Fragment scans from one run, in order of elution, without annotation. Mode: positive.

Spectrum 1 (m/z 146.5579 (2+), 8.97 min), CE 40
strong (>30%): 84.044 130.050
medium (5-30%): 101.071
weak (<5%): 102.055

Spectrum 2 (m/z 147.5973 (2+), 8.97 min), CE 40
strong (>30%): 84.044 130.050
medium (5-30%): 85.048 101.071 102.055 131.053

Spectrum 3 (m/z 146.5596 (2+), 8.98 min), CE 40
strong (>30%): 84.044 130.050
medium (5-30%): 101.071
weak (<5%): 102.055

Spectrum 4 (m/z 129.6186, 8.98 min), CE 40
strong (>30%): 84.044
medium (5-30%): 85.028
weak (<5%): 56.050 102.055

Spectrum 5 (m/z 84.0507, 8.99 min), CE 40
strong (>30%): 56.050

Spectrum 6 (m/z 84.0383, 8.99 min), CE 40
strong (>30%): 56.050

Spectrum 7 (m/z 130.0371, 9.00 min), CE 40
strong (>30%): 84.044
weak (<5%): 56.050 85.028 102.055

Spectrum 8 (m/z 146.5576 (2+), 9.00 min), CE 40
strong (>30%): 84.044 130.050
medium (5-30%): 101.071
weak (<5%): 102.055

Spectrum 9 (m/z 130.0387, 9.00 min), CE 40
strong (>30%): 84.044
medium (5-30%): 85.028
weak (<5%): 56.050 102.055

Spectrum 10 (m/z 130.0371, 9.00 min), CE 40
strong (>30%): 84.044
weak (<5%): 56.050 85.028 102.055

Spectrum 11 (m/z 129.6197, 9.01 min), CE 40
strong (>30%): 84.044
weak (<5%): 85.028 102.055

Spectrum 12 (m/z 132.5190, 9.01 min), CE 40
strong (>30%): 90.055
medium (5-30%): 53.547 54.953 62.625

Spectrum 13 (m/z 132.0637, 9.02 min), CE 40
strong (>30%): 90.055
weak (<5%): 84.044 87.055 114.066

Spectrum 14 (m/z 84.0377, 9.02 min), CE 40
strong (>30%): 56.050
weak (<5%): 69.952

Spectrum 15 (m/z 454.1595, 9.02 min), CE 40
strong (>30%): 76.022 84.045 136.062 179.048 228.777 228.801 242.729 304.285 308.091 329.768
medium (5-30%): 162.023

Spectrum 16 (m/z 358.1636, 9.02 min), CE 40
strong (>30%): 212.095
medium (5-30%): 90.091 123.011
weak (<5%): 72.081 168.070 228.792

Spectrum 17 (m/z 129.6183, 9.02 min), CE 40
strong (>30%): 84.044
weak (<5%): 56.050 85.028 102.055

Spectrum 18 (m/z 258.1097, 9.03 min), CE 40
strong (>30%): 104.107 258.110
medium (5-30%): 60.081 86.096 125.000 184.074
weak (<5%): 98.984 226.967

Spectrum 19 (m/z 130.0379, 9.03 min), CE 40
strong (>30%): 84.044
weak (<5%): 56.049 85.028 102.055

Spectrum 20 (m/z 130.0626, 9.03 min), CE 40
strong (>30%): 84.044
medium (5-30%): 85.028
weak (<5%): 56.050 102.055

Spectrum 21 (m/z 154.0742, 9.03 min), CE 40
strong (>30%): 89.055
medium (5-30%): 107.065 136.064 154.074
weak (<5%): 60.057

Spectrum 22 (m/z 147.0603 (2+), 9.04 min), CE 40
strong (>30%): 84.044 130.050
medium (5-30%): 101.071
weak (<5%): 102.055

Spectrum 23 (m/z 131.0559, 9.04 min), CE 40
strong (>30%): 85.048 131.053
medium (5-30%): 84.044
weak (<5%): 57.053 86.032 103.058

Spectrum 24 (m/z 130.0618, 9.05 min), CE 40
strong (>30%): 84.044
weak (<5%): 56.050 85.028 102.055

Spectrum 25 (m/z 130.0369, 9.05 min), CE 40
strong (>30%): 84.044
weak (<5%): 56.050 85.028 102.055

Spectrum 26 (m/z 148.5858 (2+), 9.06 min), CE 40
strong (>30%): 84.044
medium (5-30%): 85.047 102.055 130.050 131.053
weak (<5%): 56.050 85.028 103.058 121.029 132.054

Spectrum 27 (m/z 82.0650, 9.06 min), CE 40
strong (>30%): 53.002 72.974 82.065

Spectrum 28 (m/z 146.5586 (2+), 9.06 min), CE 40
strong (>30%): 84.044 130.050
medium (5-30%): 101.071
weak (<5%): 102.055

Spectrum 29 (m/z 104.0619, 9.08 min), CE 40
strong (>30%): 87.044
medium (5-30%): 69.033 86.060

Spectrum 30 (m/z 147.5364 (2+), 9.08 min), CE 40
strong (>30%): 84.044 130.050
medium (5-30%): 102.055
weak (<5%): 50.726 54.618 56.012 56.309 111.154 173.252 181.310 231.786 231.812

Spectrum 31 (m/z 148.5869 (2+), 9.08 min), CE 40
strong (>30%): 84.044
medium (5-30%): 85.048 102.055 130.050 131.053
weak (<5%): 56.050 103.058

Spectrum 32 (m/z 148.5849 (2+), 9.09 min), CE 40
strong (>30%): 84.044
medium (5-30%): 85.048 102.055 130.050 131.053
weak (<5%): 56.050 85.028 103.058

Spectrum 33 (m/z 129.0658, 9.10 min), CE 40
strong (>30%): 83.060 84.044
medium (5-30%): 129.066
weak (<5%): 56.050 85.028 102.055

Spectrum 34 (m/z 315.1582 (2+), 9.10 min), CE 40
strong (>30%): 212.095
weak (<5%): 90.091 91.054 123.011 157.975 168.069 241.011 243.029 287.018

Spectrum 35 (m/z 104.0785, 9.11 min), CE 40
strong (>30%): 87.044
medium (5-30%): 69.033 86.060
weak (<5%): 68.049

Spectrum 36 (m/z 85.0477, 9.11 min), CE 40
strong (>30%): 85.048
medium (5-30%): 56.050 57.034 57.053
weak (<5%): 57.047

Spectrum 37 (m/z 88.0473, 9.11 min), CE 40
strong (>30%): 60.045 88.047
medium (5-30%): 70.065 71.037
weak (<5%): 69.103

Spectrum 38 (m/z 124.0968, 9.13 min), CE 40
strong (>30%): 83.060
medium (5-30%): 81.053 107.060

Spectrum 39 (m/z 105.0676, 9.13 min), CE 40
strong (>30%): 88.047
medium (5-30%): 70.037 87.044 87.063
weak (<5%): 69.053

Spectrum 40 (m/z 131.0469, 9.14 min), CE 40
strong (>30%): 85.048
medium (5-30%): 84.044
weak (<5%): 57.053 86.032

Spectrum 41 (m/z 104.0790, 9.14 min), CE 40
strong (>30%): 87.044
medium (5-30%): 69.033 86.060
weak (<5%): 68.049

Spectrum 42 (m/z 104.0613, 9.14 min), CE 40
strong (>30%): 87.044
medium (5-30%): 69.033 86.060

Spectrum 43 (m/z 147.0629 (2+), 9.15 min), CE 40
strong (>30%): 84.044 130.050
medium (5-30%): 101.071
weak (<5%): 60.694 63.904 69.342 78.842 86.641 92.684 95.497 102.055 130.381 181.402 194.861 233.161 240.856

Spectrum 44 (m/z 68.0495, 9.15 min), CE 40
strong (>30%): 68.049

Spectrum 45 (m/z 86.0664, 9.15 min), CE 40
strong (>30%): 69.033
medium (5-30%): 68.049

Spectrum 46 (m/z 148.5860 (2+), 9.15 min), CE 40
strong (>30%): 84.044
medium (5-30%): 85.048 102.055 130.050
weak (<5%): 56.050 85.028 103.058 131.053

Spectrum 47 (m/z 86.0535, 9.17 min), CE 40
strong (>30%): 69.033
medium (5-30%): 68.049

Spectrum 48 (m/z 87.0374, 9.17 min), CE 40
strong (>30%): 70.037
medium (5-30%): 52.264 55.392 69.034 79.789

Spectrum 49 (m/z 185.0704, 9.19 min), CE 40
strong (>30%): 87.100 125.000 126.003
medium (5-30%): 60.081 61.084 72.076 98.984
weak (<5%): 86.096 105.110

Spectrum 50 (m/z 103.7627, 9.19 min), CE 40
strong (>30%): 87.044
medium (5-30%): 69.033 86.060
weak (<5%): 68.050

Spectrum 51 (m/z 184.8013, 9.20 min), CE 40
strong (>30%): 87.100 125.000 126.003
medium (5-30%): 60.081 61.084 72.076 98.984
weak (<5%): 86.096 105.111

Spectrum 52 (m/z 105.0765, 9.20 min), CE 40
strong (>30%): 88.047
medium (5-30%): 70.037 87.044 87.063 105.074
weak (<5%): 69.034 69.053

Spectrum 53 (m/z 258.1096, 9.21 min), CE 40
strong (>30%): 104.107 258.110
medium (5-30%): 60.081 86.096 125.000 184.073
weak (<5%): 98.984

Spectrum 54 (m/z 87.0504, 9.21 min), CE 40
strong (>30%): 70.037
medium (5-30%): 52.733 62.733 64.129 66.039

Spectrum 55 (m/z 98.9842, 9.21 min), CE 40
strong (>30%): 98.984
weak (<5%): 71.049 80.973 81.070 82.029

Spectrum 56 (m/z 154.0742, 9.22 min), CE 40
strong (>30%): 89.055
medium (5-30%): 107.065 136.064 154.074
weak (<5%): 60.057

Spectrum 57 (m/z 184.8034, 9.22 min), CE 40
strong (>30%): 87.100 125.000 126.003
medium (5-30%): 60.081 61.084 98.984
weak (<5%): 72.076 86.096 105.110

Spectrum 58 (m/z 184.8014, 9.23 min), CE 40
strong (>30%): 87.100 125.000 126.003
medium (5-30%): 60.081 61.084 72.076 98.984 105.110
weak (<5%): 70.973 86.096

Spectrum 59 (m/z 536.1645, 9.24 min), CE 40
strong (>30%): 167.055 299.062
medium (5-30%): 73.047 91.057 149.045 225.043 239.095 267.000 281.052 283.031 344.977 359.030 415.040 503.106
weak (<5%): 106.936 116.032 184.072 214.042 262.076

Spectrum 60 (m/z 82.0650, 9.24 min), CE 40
strong (>30%): 53.002 55.018 82.065

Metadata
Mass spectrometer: Thermo Q Exactive HF-X Orbitrap
Run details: method: data-dependent MS/MS, positive mode; run type: pooled QC; material: Brain; chromatography: HILIC; SeQuant ZIC- pHILIC (150 x 2.1mm,5um)
Title: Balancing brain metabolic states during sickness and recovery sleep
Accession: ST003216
